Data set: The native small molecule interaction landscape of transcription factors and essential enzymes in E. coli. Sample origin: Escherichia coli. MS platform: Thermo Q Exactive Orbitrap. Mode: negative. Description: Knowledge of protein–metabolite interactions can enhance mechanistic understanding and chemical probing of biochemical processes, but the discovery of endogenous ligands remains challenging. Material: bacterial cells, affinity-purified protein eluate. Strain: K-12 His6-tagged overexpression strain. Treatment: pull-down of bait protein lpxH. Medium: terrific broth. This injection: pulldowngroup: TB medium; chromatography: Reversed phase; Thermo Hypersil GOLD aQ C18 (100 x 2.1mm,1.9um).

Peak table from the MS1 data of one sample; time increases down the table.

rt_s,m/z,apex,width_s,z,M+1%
9,479.783,1.1e4,14,-,-
13,270.252,1.0e4,26,-,-
15,226.181,9.1e3,19,-,-
15,216.033,8.5e3,13,-,-
18,311.150,1.0e4,13,-,-
19,131.045,1.1e4,27,-,-
19,121.069,1.1e4,18,-,-
20,231.005,1.0e4,12,-,-
22,274.887,1.9e4,18,-,-
22,120.080,1.1e4,17,-,-
23,192.853,1.2e4,46,-,-
23,439.790,1.1e4,27,-,-
24,142.899,1.3e4,30,-,-
24,144.029,9.4e3,9,-,-
27,123.055,1.2e4,15,-,-
27,405.285,1.1e4,17,-,-
27,237.113,9.3e3,15,-,-
28,285.270,1.3e4,31,-,-
28,170.118,1.2e4,13,-,-
29,283.228,1.0e4,13,-,-
31,194.833,1.7e4,41,-,-
31,352.857,1.7e4,33,-,-
31,348.866,1.2e4,15,-,-
31,121.031,9.4e3,12,-,-
31,129.036,9.1e3,10,-,-
32,270.888,5.3e4,39,-,-
32,118.931,5.2e4,48,-,-
32,275.880,1.5e4,35,-,-
32,368.870,1.5e4,39,-,-
32,336.815,9.5e3,14,-,-
32,426.836,8.5e3,8,-,-
33,426.774,1.3e4,9,-,-
33,107.049,1.1e4,28,-,-
35,161.912,5.2e4,32,-,-
35,180.841,2.2e4,24,-,-
35,223.864,1.2e4,8,-,-
35,157.068,1.1e4,27,-,-
36,161.023,9.9e3,18,-,-
36,170.899,7.8e3,8,-,-
36,146.965,7.8e3,9,-,-
